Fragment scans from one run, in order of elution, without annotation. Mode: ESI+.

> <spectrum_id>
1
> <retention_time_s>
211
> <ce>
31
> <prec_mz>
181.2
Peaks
132.2 <43>
133.1 <656>
134.1 <999>
135.1 <261>
149.0 <43>
161.0 <25>
162.0 <35>

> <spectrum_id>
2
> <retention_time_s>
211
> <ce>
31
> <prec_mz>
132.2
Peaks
86.2 <999>

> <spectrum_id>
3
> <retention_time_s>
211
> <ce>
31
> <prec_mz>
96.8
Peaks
55.3 <654>
68.2 <43>
69.1 <574>
78.0 <80>
79.1 <999>

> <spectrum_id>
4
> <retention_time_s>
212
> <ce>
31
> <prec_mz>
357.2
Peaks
295.4 <20>
340.1 <999>
348.6 <932>

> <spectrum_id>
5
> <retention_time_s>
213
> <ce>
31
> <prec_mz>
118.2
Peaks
72.1 <999>
100.1 <21>

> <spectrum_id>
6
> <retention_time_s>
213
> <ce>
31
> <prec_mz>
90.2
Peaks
60.3 <65>
61.5 <682>
62.2 <351>
72.1 <999>
73.1 <56>
90.2 <63>

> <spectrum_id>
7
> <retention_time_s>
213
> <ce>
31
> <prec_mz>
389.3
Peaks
312.3 <107>
313.2 <999>
314.3 <195>
324.4 <80>
325.2 <423>
326.2 <123>
342.2 <46>
343.2 <167>
344.3 <55>
370.4 <132>
371.3 <786>
372.3 <200>

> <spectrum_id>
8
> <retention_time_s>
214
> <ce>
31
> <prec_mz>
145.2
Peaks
85.1 <999>
86.1 <66>
99.1 <27>
103.1 <50>
127.1 <463>

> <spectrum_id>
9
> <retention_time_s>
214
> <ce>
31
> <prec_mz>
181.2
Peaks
133.1 <595>
134.1 <999>
135.1 <225>
149.0 <77>
161.0 <21>
162.0 <31>
163.1 <27>

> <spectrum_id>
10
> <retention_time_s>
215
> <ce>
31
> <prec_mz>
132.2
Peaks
86.2 <999>

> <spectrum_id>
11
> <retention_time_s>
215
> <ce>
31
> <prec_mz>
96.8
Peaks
55.2 <163>
69.1 <999>
70.2 <68>
79.0 <339>
82.3 <64>
97.1 <65>

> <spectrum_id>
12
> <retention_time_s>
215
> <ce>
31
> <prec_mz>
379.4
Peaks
362.2 <719>
370.6 <999>
371.3 <30>

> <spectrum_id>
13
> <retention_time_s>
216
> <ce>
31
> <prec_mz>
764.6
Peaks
304.7 <132>
354.3 <84>
414.0 <62>
452.5 <229>
513.3 <87>
586.4 <75>
595.3 <183>
608.4 <999>
609.4 <344>
645.0 <230>
645.6 <94>
651.6 <65>
678.2 <178>
685.0 <669>
687.5 <60>
688.3 <62>
701.4 <173>
702.1 <99>
707.5 <178>
708.7 <668>
717.8 <286>
718.6 <117>
721.2 <81>
727.4 <67>
728.4 <89>
737.0 <164>
737.9 <60>
750.2 <297>

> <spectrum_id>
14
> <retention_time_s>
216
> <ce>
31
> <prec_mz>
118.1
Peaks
72.1 <999>
100.1 <24>

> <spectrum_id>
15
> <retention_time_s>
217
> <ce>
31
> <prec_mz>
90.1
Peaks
60.7 <125>
61.9 <999>
72.0 <985>
73.2 <51>
90.3 <67>

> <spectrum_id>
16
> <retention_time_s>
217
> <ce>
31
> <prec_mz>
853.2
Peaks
500.3 <79>
727.9 <22>
761.6 <34>
762.4 <52>
779.6 <46>
785.2 <53>
785.8 <719>
787.2 <23>
808.6 <20>
814.0 <66>
817.2 <36>
818.0 <34>
822.9 <82>
823.5 <999>
827.2 <114>
828.2 <35>

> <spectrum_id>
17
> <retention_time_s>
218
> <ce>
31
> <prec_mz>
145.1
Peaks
85.1 <999>
86.1 <60>
99.1 <28>
103.2 <41>
127.1 <454>

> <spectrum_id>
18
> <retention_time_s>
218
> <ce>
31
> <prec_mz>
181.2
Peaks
132.3 <42>
133.2 <587>
134.1 <999>
135.2 <249>
149.0 <75>
162.0 <32>
163.0 <32>

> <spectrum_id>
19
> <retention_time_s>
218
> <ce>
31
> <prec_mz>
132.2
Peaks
86.1 <999>

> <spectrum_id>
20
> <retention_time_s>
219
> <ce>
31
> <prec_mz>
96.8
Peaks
55.1 <671>
68.3 <213>
69.1 <999>
79.2 <593>
81.2 <66>

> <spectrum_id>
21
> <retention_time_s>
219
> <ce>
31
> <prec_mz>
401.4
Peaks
251.7 <34>
295.7 <38>
384.3 <917>
392.7 <999>

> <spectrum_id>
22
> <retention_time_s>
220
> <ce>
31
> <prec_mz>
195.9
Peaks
89.1 <23>
135.1 <25>
137.1 <25>
138.1 <24>
150.3 <26>
151.0 <24>
154.2 <41>
163.3 <101>
164.0 <999>
168.1 <24>
177.1 <58>
178.1 <148>
179.0 <33>
181.8 <25>

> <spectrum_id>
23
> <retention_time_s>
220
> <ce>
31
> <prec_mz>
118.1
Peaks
72.1 <999>
100.1 <25>

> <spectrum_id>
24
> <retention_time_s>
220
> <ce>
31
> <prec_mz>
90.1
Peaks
61.1 <64>
62.0 <747>
72.1 <999>
73.2 <24>

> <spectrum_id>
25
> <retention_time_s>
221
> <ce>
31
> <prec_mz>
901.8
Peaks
626.2 <287>
674.1 <161>
709.5 <118>
723.6 <445>
742.6 <105>
752.1 <620>
753.0 <127>
773.2 <121>
775.9 <453>
779.1 <132>
785.1 <999>
786.1 <175>
787.0 <132>
799.1 <104>
809.5 <84>
813.5 <136>
814.7 <368>
839.2 <162>
843.3 <104>
844.0 <298>
847.2 <256>
851.2 <144>
860.1 <286>
860.9 <116>
872.4 <911>
876.8 <142>
885.8 <193>
887.7 <84>

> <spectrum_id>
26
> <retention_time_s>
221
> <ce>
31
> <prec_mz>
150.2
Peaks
104.2 <37>
107.1 <220>
121.1 <48>
122.3 <177>
123.1 <234>
130.1 <100>
131.1 <738>
132.1 <999>
133.1 <410>
150.2 <202>

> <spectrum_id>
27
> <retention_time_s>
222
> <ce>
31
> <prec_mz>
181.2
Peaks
132.3 <47>
133.2 <578>
134.1 <999>
135.1 <264>
136.1 <31>
149.0 <72>
162.0 <37>
163.1 <32>

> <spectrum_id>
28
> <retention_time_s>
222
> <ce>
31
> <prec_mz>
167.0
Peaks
107.2 <24>
120.1 <999>
121.1 <169>
123.1 <31>
134.3 <29>
135.0 <187>
138.2 <47>
139.1 <57>
148.1 <36>
149.1 <162>
150.1 <190>

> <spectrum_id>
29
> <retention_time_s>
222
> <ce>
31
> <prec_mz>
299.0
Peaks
150.1 <999>

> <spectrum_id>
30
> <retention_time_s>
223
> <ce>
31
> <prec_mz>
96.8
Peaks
55.1 <369>
67.0 <49>
68.1 <94>
69.1 <999>
79.2 <536>

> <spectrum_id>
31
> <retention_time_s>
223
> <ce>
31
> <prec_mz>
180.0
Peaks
59.1 <22>
119.1 <47>
121.1 <57>
132.1 <143>
133.1 <567>
134.1 <388>
135.1 <66>
152.2 <28>
161.1 <320>
162.2 <129>
163.1 <999>

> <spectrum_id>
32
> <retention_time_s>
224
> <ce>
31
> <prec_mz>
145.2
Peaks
85.1 <999>
86.2 <58>
99.2 <26>
103.1 <40>
127.0 <422>

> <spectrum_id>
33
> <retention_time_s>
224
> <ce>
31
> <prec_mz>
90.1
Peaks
58.1 <42>
59.0 <21>
61.1 <210>
62.0 <856>
72.1 <999>
73.0 <52>

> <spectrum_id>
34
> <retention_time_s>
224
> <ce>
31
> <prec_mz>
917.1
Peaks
544.2 <85>
551.2 <122>
561.5 <118>
562.3 <80>
579.1 <303>
642.0 <188>
672.2 <112>
673.2 <101>
689.3 <203>
690.3 <366>
691.3 <158>
698.8 <146>
707.2 <762>
708.2 <224>
718.0 <81>
743.7 <726>
744.5 <93>
748.3 <106>
800.0 <733>
800.7 <701>
835.2 <330>
843.2 <345>
848.8 <999>
849.7 <683>
850.7 <117>
885.0 <203>
885.7 <105>
904.2 <90>

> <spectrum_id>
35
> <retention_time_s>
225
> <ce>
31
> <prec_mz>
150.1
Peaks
103.3 <27>
104.1 <142>
107.1 <101>
120.4 <28>
121.2 <288>
122.2 <319>
123.1 <875>
130.1 <122>
131.1 <719>
132.1 <999>
133.1 <578>
150.2 <123>

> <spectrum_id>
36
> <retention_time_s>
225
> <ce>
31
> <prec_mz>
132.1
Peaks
86.1 <999>

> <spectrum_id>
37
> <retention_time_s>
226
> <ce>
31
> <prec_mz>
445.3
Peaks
229.5 <34>
251.6 <79>
273.5 <56>
295.7 <71>
317.5 <30>
392.8 <39>
414.7 <26>
428.2 <999>
436.7 <424>

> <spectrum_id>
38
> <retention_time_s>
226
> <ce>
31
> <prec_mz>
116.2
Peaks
70.1 <999>
84.1 <68>

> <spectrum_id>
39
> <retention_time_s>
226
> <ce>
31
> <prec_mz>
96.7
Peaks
55.0 <215>
67.4 <100>
68.5 <367>
69.2 <999>
79.2 <995>
80.0 <52>
80.9 <32>

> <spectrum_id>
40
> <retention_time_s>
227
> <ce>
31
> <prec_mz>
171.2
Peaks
72.2 <102>
89.1 <999>

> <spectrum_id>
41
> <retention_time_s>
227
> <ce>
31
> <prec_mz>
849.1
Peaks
416.3 <146>
534.3 <159>
544.2 <139>
561.3 <226>
562.2 <303>
579.2 <509>
580.3 <122>
632.9 <462>
633.7 <424>
641.9 <625>
642.5 <607>
672.2 <206>
673.2 <144>
689.3 <364>
690.2 <772>
691.2 <212>
698.5 <660>
699.1 <914>
707.2 <999>
708.2 <386>
747.9 <245>
748.6 <220>
761.4 <156>
767.5 <818>
783.8 <195>
827.3 <182>
836.9 <533>
837.7 <304>

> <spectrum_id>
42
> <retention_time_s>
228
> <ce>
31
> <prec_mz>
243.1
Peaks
172.1 <999>
173.2 <148>
198.1 <715>
199.2 <106>
200.1 <659>
201.1 <78>
216.1 <146>
225.3 <39>
226.0 <268>
227.1 <30>
243.1 <141>

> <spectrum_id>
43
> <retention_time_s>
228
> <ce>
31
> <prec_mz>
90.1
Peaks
59.9 <75>
61.4 <347>
62.1 <639>
72.1 <999>
73.0 <49>

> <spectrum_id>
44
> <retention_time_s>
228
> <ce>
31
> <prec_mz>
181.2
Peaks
132.1 <29>
133.2 <644>
134.1 <999>
135.1 <245>
149.0 <122>
161.1 <24>
162.0 <33>
163.0 <38>

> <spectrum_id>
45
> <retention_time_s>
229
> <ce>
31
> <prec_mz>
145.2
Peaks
85.1 <999>
86.1 <62>
99.1 <41>
103.2 <53>
127.0 <540>

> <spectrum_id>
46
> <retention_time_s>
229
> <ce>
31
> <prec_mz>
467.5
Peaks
177.0 <26>
221.1 <22>
229.6 <71>
251.7 <71>
265.2 <26>
273.6 <109>
295.6 <80>
317.6 <61>
405.6 <30>
414.8 <70>
436.7 <42>
450.3 <999>
458.7 <473>
459.3 <33>

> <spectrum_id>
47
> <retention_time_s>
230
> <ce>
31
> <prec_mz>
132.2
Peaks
86.1 <999>

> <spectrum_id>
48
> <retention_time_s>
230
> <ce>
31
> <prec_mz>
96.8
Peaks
51.1 <37>
55.2 <999>
56.3 <46>
69.2 <583>
79.1 <521>
97.1 <112>

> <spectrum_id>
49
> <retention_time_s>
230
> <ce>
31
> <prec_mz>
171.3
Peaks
72.1 <125>
89.1 <999>
90.1 <25>
124.1 <45>
125.1 <137>
135.2 <59>
143.1 <25>
152.3 <37>
153.1 <120>
154.1 <53>

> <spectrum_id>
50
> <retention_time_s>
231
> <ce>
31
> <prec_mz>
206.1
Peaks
161.1 <35>
170.0 <37>
174.1 <52>
187.1 <144>
188.3 <166>
189.0 <999>

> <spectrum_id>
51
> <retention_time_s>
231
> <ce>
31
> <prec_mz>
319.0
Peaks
138.1 <71>
141.2 <229>
150.0 <56>
167.2 <90>
168.3 <63>
188.3 <116>
245.2 <65>
258.6 <58>
261.3 <103>
262.4 <88>
263.2 <70>
272.1 <599>
273.2 <102>
274.3 <76>
275.3 <67>
276.3 <105>
283.2 <76>
286.2 <123>
288.2 <90>
290.1 <171>
291.1 <104>
292.2 <82>
299.5 <139>
300.2 <999>
301.3 <481>
302.2 <201>
303.5 <76>
309.6 <69>

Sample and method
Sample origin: Rattus norvegicus
Instrument: Thermo Q Exactive Orbitrap
Material: brain tissue
Method: positive mode, reversed phase C18-PFP
Sample: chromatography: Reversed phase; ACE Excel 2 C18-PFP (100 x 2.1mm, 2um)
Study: Cocaine administration and withdrawal
Repository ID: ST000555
